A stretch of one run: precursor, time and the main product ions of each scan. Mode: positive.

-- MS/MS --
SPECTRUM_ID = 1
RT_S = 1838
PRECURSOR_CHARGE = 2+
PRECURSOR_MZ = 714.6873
|Mass|int|
|-----|-----|
|91.9978|4|
|105.0697|76|
|106.0731|9|
|117.0697|5|
|122.0963|11|
|131.0854|8|
|145.1012|4|
|358.3107|6|
|384.3255|20|
|385.3303|19|
|386.3415|100|
|387.3426|5|
|401.3525|9|
|403.3676|13|
|414.3718|33|
|415.3767|39|

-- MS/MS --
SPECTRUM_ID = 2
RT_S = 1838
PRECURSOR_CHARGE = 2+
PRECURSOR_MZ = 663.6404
|Mass|int|
|-----|-----|
|57.0700|8|
|100.1120|36|
|117.1384|10|
|327.0754|6|
|364.3566|15|
|381.3835|67|
|383.1381|21|
|439.2023|57|
|495.2648|100|
|551.3278|30|
|607.3913|10|
|645.6293|28|

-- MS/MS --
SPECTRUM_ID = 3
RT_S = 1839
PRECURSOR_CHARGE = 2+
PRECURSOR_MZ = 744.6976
|Mass|int|
|-----|-----|
|59.0607|9|
|60.0557|5|
|60.0809|18|
|105.0698|47|
|117.0693|8|
|122.0963|9|
|131.0854|11|
|355.3003|8|
|384.3256|71|
|386.3410|100|
|401.3527|30|
|403.3680|23|
|667.6122|8|

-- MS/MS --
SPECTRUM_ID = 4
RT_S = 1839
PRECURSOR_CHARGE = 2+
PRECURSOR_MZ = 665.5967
|Mass|int|
|-----|-----|
|83.0855|6|
|100.1119|95|
|117.1384|22|
|364.3569|25|
|366.3723|23|
|381.3834|100|
|383.3989|98|
|647.6440|64|

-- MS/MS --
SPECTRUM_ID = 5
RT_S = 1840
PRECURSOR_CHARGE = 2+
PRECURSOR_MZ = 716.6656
|Mass|int|
|-----|-----|
|105.0698|52|
|117.0699|8|
|122.0963|9|
|131.0854|11|
|355.2968|12|
|358.3098|16|
|375.3363|5|
|384.3256|66|
|386.3410|100|
|387.3460|4|
|401.3519|30|
|403.3666|22|
|667.6094|7|

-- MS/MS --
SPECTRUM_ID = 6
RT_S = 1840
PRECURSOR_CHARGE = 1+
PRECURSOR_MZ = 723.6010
|Mass|int|
|-----|-----|
|59.0492|3|
|59.0606|2|
|60.0811|2|
|62.9516|1|
|91.9682|1|
|235.1668|1|
|238.2073|2|
|328.1353|2|
|334.9278|1|
|495.2623|2|
|702.6786|2|
|723.5997|100|

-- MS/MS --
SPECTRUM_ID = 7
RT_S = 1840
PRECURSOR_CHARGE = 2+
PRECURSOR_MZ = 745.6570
|Mass|int|
|-----|-----|
|60.0809|11|
|105.0698|40|
|106.0732|7|
|117.0698|11|
|122.0964|5|
|131.0848|14|
|355.3000|18|
|356.3021|6|
|384.3257|100|
|385.3276|29|
|386.3412|36|
|387.3441|38|
|401.3527|63|
|402.3542|16|
|403.3672|6|
|404.3694|12|
|665.5997|17|
|668.6136|6|

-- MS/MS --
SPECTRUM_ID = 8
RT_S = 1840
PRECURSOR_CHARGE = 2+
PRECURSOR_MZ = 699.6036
|Mass|int|
|-----|-----|
|105.0002|6|
|105.0697|69|
|117.0699|13|
|122.0964|13|
|131.0853|20|
|143.0855|6|
|145.1014|12|
|155.0858|6|
|159.1162|6|
|355.2997|16|
|382.3090|26|
|384.3256|100|
|399.3364|29|
|400.3173|12|
|400.3625|22|
|401.3519|35|
|417.3467|15|
|663.5785|14|

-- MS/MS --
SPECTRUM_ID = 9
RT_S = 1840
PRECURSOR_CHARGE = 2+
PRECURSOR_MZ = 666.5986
|Mass|int|
|-----|-----|
|83.0854|5|
|100.1119|100|
|101.1152|14|
|117.1384|20|
|364.3560|13|
|365.3607|15|
|366.3735|12|
|367.3747|16|
|381.3834|47|
|382.3863|60|
|383.3988|47|
|384.4020|70|
|648.6471|69|

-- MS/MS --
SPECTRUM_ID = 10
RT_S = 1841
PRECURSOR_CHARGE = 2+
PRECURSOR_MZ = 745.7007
|Mass|int|
|-----|-----|
|60.0558|5|
|60.0809|10|
|105.0699|34|
|106.0733|6|
|117.0700|8|
|122.0964|6|
|131.0856|13|
|355.2981|14|
|367.2974|9|
|384.3255|100|
|385.3292|27|
|386.3416|39|
|387.3444|42|
|401.3523|49|
|402.3556|15|
|403.3666|7|
|404.3713|9|
|665.5964|18|

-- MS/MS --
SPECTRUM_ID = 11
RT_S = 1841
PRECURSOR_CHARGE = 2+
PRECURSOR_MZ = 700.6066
|Mass|int|
|-----|-----|
|55.0181|13|
|105.0698|100|
|117.0699|14|
|122.0960|15|
|131.0853|27|
|356.3016|15|
|358.3106|10|
|382.3084|14|
|383.3131|20|
|384.3257|71|
|385.3288|52|
|386.3421|72|
|399.3376|16|
|400.3485|12|
|401.3599|34|
|402.3556|21|
|418.3497|17|
|505.2462|10|

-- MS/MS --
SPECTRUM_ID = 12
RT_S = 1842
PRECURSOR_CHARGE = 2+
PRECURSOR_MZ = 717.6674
|Mass|int|
|-----|-----|
|105.0697|100|
|117.0697|20|
|122.0962|20|
|131.0853|27|
|145.1012|9|
|355.2964|13|
|372.3249|26|
|382.3108|25|
|384.3252|92|
|385.3286|21|
|386.3399|27|
|387.3440|36|
|399.3348|19|
|400.3213|15|
|401.3520|37|
|402.3551|16|
|417.3464|28|
|663.5800|9|

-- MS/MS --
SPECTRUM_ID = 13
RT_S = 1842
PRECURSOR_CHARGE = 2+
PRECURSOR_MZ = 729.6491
|Mass|int|
|-----|-----|
|91.9975|6|
|105.0698|50|
|117.0697|30|
|122.0961|10|
|131.0855|29|
|145.1015|12|
|355.2967|13|
|383.3305|12|
|384.3255|100|
|385.3307|13|
|386.3418|31|
|395.3295|6|
|401.3515|46|
|402.3554|8|
|403.3678|7|
|412.3572|60|
|429.3839|28|
|693.6265|8|

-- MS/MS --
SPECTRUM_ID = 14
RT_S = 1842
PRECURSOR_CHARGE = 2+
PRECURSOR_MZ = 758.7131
|Mass|int|
|-----|-----|
|58.0652|11|
|74.0963|100|
|105.0698|22|
|117.0699|5|
|122.0965|5|
|131.0856|4|
|355.2983|7|
|384.3257|50|
|386.3412|10|
|401.3528|26|
|414.3720|43|
|431.4034|8|

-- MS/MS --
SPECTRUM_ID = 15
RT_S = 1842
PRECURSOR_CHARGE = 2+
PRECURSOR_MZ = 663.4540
|Mass|int|
|-----|-----|
|57.0700|8|
|100.1120|37|
|117.1384|7|
|327.0774|7|
|364.3567|13|
|381.3838|64|
|383.1392|21|
|439.2022|58|
|495.2654|100|
|551.3281|43|
|607.3855|12|
|645.6307|18|

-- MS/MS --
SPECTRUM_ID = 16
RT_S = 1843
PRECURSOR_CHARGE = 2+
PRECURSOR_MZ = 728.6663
|Mass|int|
|-----|-----|
|60.0810|8|
|95.0855|6|
|100.1119|7|
|105.0699|41|
|117.0698|12|
|131.0857|13|
|251.0414|5|
|354.8357|5|
|355.0175|5|
|355.2986|12|
|356.6076|6|
|362.4229|6|
|384.3256|100|
|386.3404|39|
|401.3527|57|
|403.3690|8|
|657.2360|5|
|665.5969|8|

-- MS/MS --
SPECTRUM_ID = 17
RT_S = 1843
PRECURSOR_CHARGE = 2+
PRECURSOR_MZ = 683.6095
|Mass|int|
|-----|-----|
|100.1120|48|
|101.1152|17|
|105.0698|33|
|117.0697|15|
|117.1384|11|
|122.0964|6|
|131.0853|25|
|145.1010|8|
|355.2979|14|
|364.3570|6|
|365.3607|15|
|366.3633|12|
|381.3830|35|
|382.3865|74|
|383.3895|46|
|384.3254|100|
|401.3527|32|
|647.6349|72|

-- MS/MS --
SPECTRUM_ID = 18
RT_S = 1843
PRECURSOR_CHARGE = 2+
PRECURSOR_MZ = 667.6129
|Mass|int|
|-----|-----|
|100.1120|43|
|101.1152|13|
|105.0697|79|
|117.0698|12|
|117.1385|9|
|122.0962|8|
|131.0853|16|
|366.3654|8|
|367.3740|10|
|381.3831|12|
|382.3863|30|
|383.3933|25|
|384.3260|40|
|384.4007|24|
|385.4049|19|
|386.3411|100|
|401.3525|9|
|649.6517|39|

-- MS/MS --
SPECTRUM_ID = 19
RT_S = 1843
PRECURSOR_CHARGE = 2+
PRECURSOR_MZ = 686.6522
|Mass|int|
|-----|-----|
|105.0698|84|
|106.0732|15|
|117.0697|12|
|122.0963|12|
|131.0853|15|
|132.0889|4|
|145.1008|7|
|355.2991|5|
|356.3024|7|
|384.3253|37|
|385.3288|52|
|386.3410|89|
|387.3442|100|
|401.3521|10|
|402.3551|16|
|403.3664|13|
|404.3711|15|
|668.6132|4|

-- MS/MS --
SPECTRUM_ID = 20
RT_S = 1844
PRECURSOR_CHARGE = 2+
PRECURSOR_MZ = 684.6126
|Mass|int|
|-----|-----|
|100.1118|26|
|101.1154|13|
|105.0698|54|
|106.0733|10|
|117.0695|22|
|131.0855|29|
|145.1010|10|
|355.2991|15|
|356.3018|12|
|382.3872|33|
|383.3896|33|
|384.3249|89|
|384.3915|16|
|385.3284|100|
|386.3409|24|
|401.3535|30|
|402.3561|33|
|648.6364|45|

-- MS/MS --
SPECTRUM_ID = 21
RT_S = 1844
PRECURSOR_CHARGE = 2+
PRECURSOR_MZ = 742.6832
|Mass|int|
|-----|-----|
|58.0653|97|
|74.0964|25|
|105.0697|48|
|117.0693|11|
|122.0959|9|
|122.4999|8|
|131.0850|11|
|185.9678|7|
|211.2796|7|
|272.2562|7|
|355.3011|10|
|384.3259|76|
|386.3418|100|
|401.3520|38|
|403.3680|20|
|417.6246|8|
|647.6293|10|
|667.6151|9|

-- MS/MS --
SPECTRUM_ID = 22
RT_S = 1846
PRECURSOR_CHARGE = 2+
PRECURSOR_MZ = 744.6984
|Mass|int|
|-----|-----|
|59.0605|12|
|60.0557|5|
|60.0809|15|
|105.0698|52|
|117.0697|11|
|122.0961|8|
|131.0851|11|
|145.1009|4|
|355.2986|15|
|367.2979|4|
|382.3086|6|
|384.3255|76|
|386.3413|100|
|399.3376|4|
|401.3520|38|
|403.3672|25|
|667.6144|14|

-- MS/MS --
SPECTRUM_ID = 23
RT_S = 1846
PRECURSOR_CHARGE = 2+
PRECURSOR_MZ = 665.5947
|Mass|int|
|-----|-----|
|83.0855|5|
|100.1120|95|
|117.1386|21|
|364.3565|25|
|366.3724|24|
|381.3833|98|
|383.3989|100|
|647.6442|67|

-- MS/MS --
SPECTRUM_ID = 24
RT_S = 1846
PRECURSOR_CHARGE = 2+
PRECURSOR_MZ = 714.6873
|Mass|int|
|-----|-----|
|58.0652|6|
|105.0698|75|
|106.0730|6|
|117.0699|5|
|122.0963|9|
|131.0856|7|
|384.3265|19|
|385.3287|17|
|386.3411|100|
|387.3442|6|
|402.3551|5|
|403.3686|11|
|414.3722|30|
|415.3763|37|

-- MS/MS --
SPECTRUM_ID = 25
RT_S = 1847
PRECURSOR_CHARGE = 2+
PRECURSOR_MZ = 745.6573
|Mass|int|
|-----|-----|
|60.0809|9|
|105.0699|40|
|106.0731|7|
|117.0697|10|
|122.0961|7|
|131.0853|13|
|145.1012|7|
|355.3000|13|
|356.3025|6|
|384.3257|100|
|385.3281|32|
|386.3413|39|
|387.3438|44|
|401.3524|60|
|402.3560|16|
|403.3669|10|
|404.3704|10|
|665.5953|20|

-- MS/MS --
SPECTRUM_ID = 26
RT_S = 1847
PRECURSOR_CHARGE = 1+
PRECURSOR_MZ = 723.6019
|Mass|int|
|-----|-----|
|59.0493|2|
|59.0605|4|
|60.0806|1|
|77.1011|1|
|77.8980|1|
|85.8939|1|
|92.9474|2|
|696.1274|2|
|723.5995|100|

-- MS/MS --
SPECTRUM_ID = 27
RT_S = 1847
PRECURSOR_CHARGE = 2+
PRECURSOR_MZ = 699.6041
|Mass|int|
|-----|-----|
|105.0698|84|
|117.0697|16|
|122.0961|16|
|131.0853|31|
|145.1008|12|
|169.1009|8|
|201.1627|7|
|355.2992|17|
|365.2840|9|
|382.3084|38|
|384.3253|100|
|399.3357|28|
|400.3181|11|
|400.3640|20|
|401.3526|40|
|417.3456|15|
|663.5793|14|
|681.5916|7|

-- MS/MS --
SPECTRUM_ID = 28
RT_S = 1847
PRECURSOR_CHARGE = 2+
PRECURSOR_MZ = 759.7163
|Mass|int|
|-----|-----|
|58.0653|8|
|59.0605|100|
|74.0964|67|
|75.0998|6|
|95.3939|4|
|105.0699|16|
|117.0702|8|
|192.0303|4|
|272.2219|5|
|278.7771|5|
|384.3253|19|
|385.3293|16|
|387.3450|5|
|401.3522|8|
|402.3560|14|
|414.3729|9|
|415.3755|13|
|428.7826|4|

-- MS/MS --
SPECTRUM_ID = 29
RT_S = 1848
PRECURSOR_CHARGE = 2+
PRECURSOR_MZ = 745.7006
|Mass|int|
|-----|-----|
|60.0810|13|
|105.0698|36|
|106.0732|6|
|117.0697|10|
|122.0964|7|
|131.0856|15|
|145.1011|8|
|355.2979|9|
|367.2990|5|
|384.3257|100|
|385.3288|30|
|386.3415|42|
|387.3440|42|
|401.3520|55|
|402.3563|14|
|403.3673|10|
|404.3721|10|
|665.5980|18|

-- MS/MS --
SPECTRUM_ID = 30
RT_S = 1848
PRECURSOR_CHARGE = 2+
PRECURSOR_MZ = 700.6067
|Mass|int|
|-----|-----|
|91.9921|11|
|105.0698|100|
|117.0697|15|
|122.0961|20|
|131.0853|23|
|143.0164|18|
|355.2980|12|
|358.3109|14|
|382.3099|26|
|383.3121|20|
|384.3252|68|
|385.3293|62|
|386.3418|72|
|399.3368|18|
|401.3567|25|
|402.3535|20|
|418.3468|14|
|664.5847|23|

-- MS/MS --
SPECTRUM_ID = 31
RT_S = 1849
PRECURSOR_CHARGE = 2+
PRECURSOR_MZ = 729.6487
|Mass|int|
|-----|-----|
|105.0698|66|
|117.0696|26|
|122.0963|8|
|131.0854|35|
|145.1007|12|
|201.1634|7|
|355.2983|12|
|383.3298|10|
|384.3258|100|
|385.3286|19|
|386.3414|40|
|387.3401|6|
|401.3520|48|
|402.3528|7|
|403.3676|8|
|412.3570|73|
|429.3829|27|
|693.6236|8|

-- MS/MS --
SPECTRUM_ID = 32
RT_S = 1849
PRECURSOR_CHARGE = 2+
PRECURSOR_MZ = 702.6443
|Mass|int|
|-----|-----|
|105.0697|40|
|106.0730|6|
|117.0697|16|
|118.0728|5|
|122.0963|5|
|131.0854|25|
|132.0889|8|
|145.1012|8|
|159.1166|5|
|355.2988|11|
|356.3019|13|
|358.3094|8|
|368.3027|6|
|384.3254|73|
|385.3287|100|
|401.3520|33|
|402.3549|46|
|666.5979|12|

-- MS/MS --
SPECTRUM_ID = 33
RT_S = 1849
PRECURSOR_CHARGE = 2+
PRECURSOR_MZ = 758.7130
|Mass|int|
|-----|-----|
|58.0653|10|
|74.0963|100|
|91.9979|5|
|105.0697|26|
|117.0697|4|
|131.0855|8|
|145.1013|4|
|384.3254|47|
|386.3408|13|
|401.3509|24|
|414.3716|27|
|431.3990|7|
|665.5941|5|

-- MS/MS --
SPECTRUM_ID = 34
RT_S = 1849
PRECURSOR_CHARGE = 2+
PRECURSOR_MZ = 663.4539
|Mass|int|
|-----|-----|
|57.0700|7|
|100.1120|31|
|117.1386|7|
|327.0797|6|
|364.3563|17|
|381.3827|57|
|383.1396|20|
|439.2032|52|
|495.2657|100|
|551.3282|40|
|607.3924|13|
|645.6274|22|

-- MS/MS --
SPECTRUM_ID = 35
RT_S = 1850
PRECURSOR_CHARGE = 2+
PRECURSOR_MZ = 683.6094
|Mass|int|
|-----|-----|
|83.0855|5|
|100.1120|54|
|101.1152|15|
|105.0697|32|
|117.0696|19|
|117.1385|10|
|131.0855|23|
|145.1009|10|
|355.2989|16|
|364.3563|7|
|365.3599|19|
|366.3634|10|
|381.3833|32|
|382.3867|80|
|383.3900|49|
|384.3256|100|
|401.3519|31|
|647.6350|76|

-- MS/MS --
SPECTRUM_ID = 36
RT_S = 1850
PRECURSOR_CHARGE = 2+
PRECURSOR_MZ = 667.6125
|Mass|int|
|-----|-----|
|100.1121|49|
|101.1155|12|
|105.0698|93|
|117.0696|18|
|117.1382|13|
|122.0962|8|
|131.0855|21|
|365.3593|7|
|366.3666|11|
|367.3734|8|
|381.3828|12|
|382.3862|32|
|383.3924|32|
|384.3256|50|
|384.4016|31|
|385.4056|23|
|386.3414|100|
|649.6516|47|

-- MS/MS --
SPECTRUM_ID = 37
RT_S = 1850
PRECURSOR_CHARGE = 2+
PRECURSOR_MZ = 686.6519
|Mass|int|
|-----|-----|
|95.0853|4|
|105.0698|97|
|106.0729|17|
|117.0698|13|
|122.0960|10|
|131.0853|17|
|132.0888|6|
|145.1010|6|
|355.2981|5|
|356.3017|7|
|384.3255|34|
|385.3289|53|
|386.3413|90|
|387.3445|100|
|401.3535|11|
|402.3560|15|
|403.3668|11|
|404.3719|14|

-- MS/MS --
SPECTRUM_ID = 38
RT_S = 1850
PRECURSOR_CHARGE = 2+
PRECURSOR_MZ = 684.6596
|Mass|int|
|-----|-----|
|100.1119|29|
|101.1153|14|
|105.0697|58|
|106.0733|11|
|117.0699|24|
|131.0853|30|
|355.2990|13|
|356.3027|15|
|365.3598|11|
|382.3867|34|
|383.3897|34|
|384.3251|79|
|384.3908|14|
|385.3286|100|
|386.3407|25|
|401.3541|26|
|402.3547|26|
|648.6359|40|

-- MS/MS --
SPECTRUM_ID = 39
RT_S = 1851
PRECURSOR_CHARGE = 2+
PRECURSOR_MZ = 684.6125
|Mass|int|
|-----|-----|
|100.1121|25|
|105.0698|48|
|106.0732|10|
|117.0698|26|
|131.0854|29|
|132.0890|10|
|355.2974|10|
|356.3015|17|
|381.3828|10|
|382.3868|37|
|383.3906|33|
|384.3252|78|
|384.3909|14|
|385.3285|100|
|386.3415|16|
|401.3533|17|
|402.3553|30|
|648.6387|35|

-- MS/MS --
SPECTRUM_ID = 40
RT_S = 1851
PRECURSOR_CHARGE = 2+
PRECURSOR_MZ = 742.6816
|Mass|int|
|-----|-----|
|58.0653|93|
|60.2267|5|
|67.9493|5|
|68.1047|6|
|72.9896|5|
|74.0962|15|
|77.4725|5|
|105.0697|41|
|122.0972|6|
|131.0857|6|
|199.7253|6|
|355.3015|7|
|384.3250|53|
|386.3408|100|
|395.3374|6|
|401.3514|30|
|403.3667|17|
|414.3760|8|

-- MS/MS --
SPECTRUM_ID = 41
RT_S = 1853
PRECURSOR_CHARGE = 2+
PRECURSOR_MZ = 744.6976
|Mass|int|
|-----|-----|
|59.0605|12|
|60.0557|5|
|60.0809|14|
|105.0697|46|
|117.0696|8|
|122.0962|8|
|131.0853|13|
|145.1012|5|
|355.3005|11|
|367.2991|5|
|382.3082|4|
|384.3253|69|
|386.3409|100|
|399.3347|4|
|401.3513|36|
|403.3679|24|
|667.6129|8|

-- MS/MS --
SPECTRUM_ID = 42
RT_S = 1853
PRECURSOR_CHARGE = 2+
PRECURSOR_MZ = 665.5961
|Mass|int|
|-----|-----|
|83.0853|7|
|100.1120|98|
|117.1386|22|
|364.3570|23|
|366.3724|26|
|381.3835|99|
|383.3991|100|
|384.3257|6|
|647.6443|66|

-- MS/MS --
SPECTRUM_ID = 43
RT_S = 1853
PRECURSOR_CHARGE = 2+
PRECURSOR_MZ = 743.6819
|Mass|int|
|-----|-----|
|58.0654|58|
|59.0605|100|
|74.0961|8|
|105.0697|22|
|105.4673|8|
|117.0697|7|
|122.0963|8|
|131.0858|7|
|185.8830|8|
|384.3245|16|
|385.3284|23|
|385.5607|9|
|386.3405|24|
|387.3460|39|
|401.3503|9|
|402.3526|9|
|492.7722|7|
|536.1913|7|

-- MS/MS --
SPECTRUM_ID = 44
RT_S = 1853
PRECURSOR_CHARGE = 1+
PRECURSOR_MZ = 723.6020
|Mass|int|
|-----|-----|
|59.0494|2|
|59.0606|3|
|68.0089|1|
|108.9394|1|
|124.1420|1|
|290.7432|1|
|381.3811|2|
|454.9792|1|
|495.2675|2|
|551.3170|2|
|723.5999|100|

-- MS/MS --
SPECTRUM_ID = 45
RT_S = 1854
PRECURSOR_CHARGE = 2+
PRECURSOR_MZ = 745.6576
|Mass|int|
|-----|-----|
|60.0809|12|
|105.0698|46|
|106.0733|10|
|117.0695|14|
|122.0961|6|
|131.0853|18|
|145.1007|6|
|355.2993|15|
|367.2993|5|
|384.3256|100|
|385.3292|38|
|386.3409|38|
|387.3442|44|
|401.3528|58|
|402.3531|9|
|403.3676|8|
|404.3730|13|
|665.5961|20|

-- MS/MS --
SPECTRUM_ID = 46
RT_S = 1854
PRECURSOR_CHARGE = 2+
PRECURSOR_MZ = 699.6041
|Mass|int|
|-----|-----|
|105.0698|71|
|117.0698|21|
|122.0964|19|
|131.0853|25|
|143.0855|7|
|145.1009|9|
|157.1016|8|
|355.2997|12|
|365.2820|9|
|382.3096|35|
|384.3259|100|
|399.3354|34|
|400.3178|12|
|400.3632|21|
|401.3516|41|
|417.3452|18|
|663.5792|10|
|681.5859|9|

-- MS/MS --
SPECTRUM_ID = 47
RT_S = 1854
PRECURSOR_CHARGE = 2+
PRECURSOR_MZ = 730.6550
|Mass|int|
|-----|-----|
|105.0697|38|
|117.0696|6|
|122.0964|6|
|131.0853|10|
|355.2993|9|
|384.3255|58|
|386.3410|100|
|401.3521|28|
|403.3674|24|
|667.6136|6|

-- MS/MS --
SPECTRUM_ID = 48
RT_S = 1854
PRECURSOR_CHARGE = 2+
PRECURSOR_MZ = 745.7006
|Mass|int|
|-----|-----|
|60.0557|6|
|60.0808|9|
|105.0698|41|
|106.0730|6|
|117.0696|15|
|131.0852|16|
|355.3009|13|
|367.2979|7|
|384.3257|100|
|385.3278|25|
|386.3412|39|
|387.3440|48|
|401.3528|52|
|402.3546|13|
|403.3665|10|
|404.3695|9|
|665.5965|17|
|668.6125|7|

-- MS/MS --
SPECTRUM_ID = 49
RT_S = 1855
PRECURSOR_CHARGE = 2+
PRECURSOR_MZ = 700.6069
|Mass|int|
|-----|-----|
|55.0181|10|
|105.0697|100|
|106.0731|11|
|117.0700|20|
|122.0966|16|
|131.0856|22|
|143.0160|13|
|145.1012|12|
|382.3095|20|
|383.3135|16|
|384.3256|56|
|385.3283|51|
|386.3416|58|
|399.3378|13|
|401.3537|31|
|402.3563|18|
|418.3469|10|
|664.5840|13|

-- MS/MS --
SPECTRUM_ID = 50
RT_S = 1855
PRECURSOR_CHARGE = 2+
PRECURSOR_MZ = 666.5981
|Mass|int|
|-----|-----|
|100.1120|100|
|101.1153|17|
|117.1385|21|
|118.1419|5|
|364.3566|11|
|365.3601|18|
|366.3725|13|
|367.3756|15|
|381.3837|49|
|382.3864|69|
|383.3993|46|
|384.4023|66|
|648.6469|75|

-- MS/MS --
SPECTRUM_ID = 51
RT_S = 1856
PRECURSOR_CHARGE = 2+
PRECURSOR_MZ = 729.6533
|Mass|int|
|-----|-----|
|105.0698|47|
|117.0697|24|
|122.0965|9|
|131.0853|32|
|145.1009|10|
|201.1634|6|
|355.2981|12|
|383.3301|7|
|384.3256|100|
|385.3277|17|
|386.3410|36|
|387.3460|6|
|401.3521|40|
|402.3551|8|
|403.3669|8|
|412.3566|61|
|429.3833|30|
|693.6219|9|

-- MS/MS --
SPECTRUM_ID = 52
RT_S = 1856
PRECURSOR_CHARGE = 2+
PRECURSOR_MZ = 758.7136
|Mass|int|
|-----|-----|
|58.0653|9|
|74.0964|100|
|91.9912|5|
|105.0698|22|
|131.0851|8|
|145.1014|4|
|355.2986|10|
|384.3257|44|
|386.3406|12|
|401.3518|23|
|414.3721|38|
|431.3965|6|

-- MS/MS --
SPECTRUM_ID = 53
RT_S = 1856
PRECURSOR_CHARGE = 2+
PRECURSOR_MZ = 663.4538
|Mass|int|
|-----|-----|
|57.0700|6|
|100.1121|36|
|117.1387|7|
|327.0777|4|
|364.3566|14|
|381.3833|53|
|383.1422|19|
|439.2031|46|
|495.2657|100|
|551.3288|35|
|607.3880|11|
|645.6269|16|

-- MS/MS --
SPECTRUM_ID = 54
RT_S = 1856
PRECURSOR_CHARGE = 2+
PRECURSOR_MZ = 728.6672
|Mass|int|
|-----|-----|
|72.1169|5|
|103.5991|5|
|105.0697|33|
|106.2751|5|
|117.0700|13|
|122.0959|6|
|124.6679|5|
|131.0858|14|
|355.2975|11|
|367.3001|7|
|384.3257|100|
|386.3390|38|
|401.3515|39|
|403.3671|7|
|493.4940|6|
|647.6302|7|
|665.5949|11|
|753.0222|6|

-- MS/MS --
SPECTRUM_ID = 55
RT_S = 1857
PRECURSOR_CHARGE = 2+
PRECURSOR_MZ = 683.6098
|Mass|int|
|-----|-----|
|100.1120|52|
|101.1153|17|
|105.0698|33|
|117.0697|20|
|117.1385|11|
|131.0854|24|
|145.1010|12|
|355.2986|15|
|364.3559|10|
|365.3595|20|
|366.3645|11|
|367.2985|6|
|381.3835|35|
|382.3866|86|
|383.3901|48|
|384.3257|100|
|401.3528|32|
|647.6356|78|

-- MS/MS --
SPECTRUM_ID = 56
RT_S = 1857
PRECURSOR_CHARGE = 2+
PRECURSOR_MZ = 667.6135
|Mass|int|
|-----|-----|
|100.1120|43|
|101.1151|14|
|105.0699|90|
|117.0697|13|
|117.1386|7|
|131.0855|18|
|355.2990|8|
|365.3614|7|
|366.3690|8|
|381.3826|14|
|382.3873|31|
|383.3941|26|
|384.3262|53|
|384.4013|29|
|385.4055|18|
|386.3415|100|
|401.3521|9|
|649.6518|41|

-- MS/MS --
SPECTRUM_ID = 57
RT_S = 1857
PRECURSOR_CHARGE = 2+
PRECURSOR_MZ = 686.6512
|Mass|int|
|-----|-----|
|105.0698|86|
|106.0731|19|
|117.0698|14|
|122.0963|10|
|131.0854|16|
|145.1009|6|
|355.2987|5|
|356.3022|7|
|384.3255|39|
|385.3290|55|
|386.3411|86|
|387.3445|100|
|401.3511|14|
|402.3556|17|
|403.3681|12|
|404.3713|17|

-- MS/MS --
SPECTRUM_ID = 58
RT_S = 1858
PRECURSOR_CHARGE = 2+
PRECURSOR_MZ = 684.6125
|Mass|int|
|-----|-----|
|100.1120|27|
|101.1153|10|
|105.0698|55|
|117.0697|24|
|131.0853|32|
|145.1012|10|
|355.2984|12|
|356.3056|15|
|368.3012|10|
|382.3865|38|
|383.3909|43|
|384.3257|83|
|384.3919|16|
|385.3291|100|
|386.3420|20|
|401.3525|21|
|402.3560|25|
|648.6364|41|

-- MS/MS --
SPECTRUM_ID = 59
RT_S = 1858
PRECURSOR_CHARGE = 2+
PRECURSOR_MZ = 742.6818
|Mass|int|
|-----|-----|
|58.0653|85|
|74.0964|22|
|105.0695|45|
|130.7786|7|
|131.0862|8|
|271.1002|7|
|303.3721|6|
|367.3006|8|
|367.5070|7|
|384.3247|66|
|386.3413|100|
|396.1137|8|
|401.3517|19|
|402.3532|9|
|403.3660|17|
|414.3766|8|
|647.6296|8|
|695.3452|7|

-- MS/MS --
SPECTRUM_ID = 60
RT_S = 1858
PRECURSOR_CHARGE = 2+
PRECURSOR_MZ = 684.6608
|Mass|int|
|-----|-----|
|100.1119|28|
|101.1155|15|
|105.0698|78|
|106.0730|11|
|117.0697|33|
|131.0853|34|
|355.2987|13|
|365.3606|11|
|366.3623|11|
|381.3838|12|
|382.3876|36|
|383.3890|43|
|384.3257|92|
|385.3290|100|
|386.3385|22|
|401.3517|31|
|402.3548|34|
|648.6376|42|

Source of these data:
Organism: Homo sapiens
MS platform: Thermo Q Exactive Orbitrap
Preparation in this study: Cells washed with saline, scraped into cold methanol with internal standards; polar lipids analysed on a C18 column (A549 also on C30), positive mode, Q Exactive Orbitrap, full scan 220-2500 m/z at 140,000 resolution.
Time: 24 hours
Material: lung cancer cells
Strain: A549
Method: reversed phase C30, positive mode
Genotype: wild type
Project: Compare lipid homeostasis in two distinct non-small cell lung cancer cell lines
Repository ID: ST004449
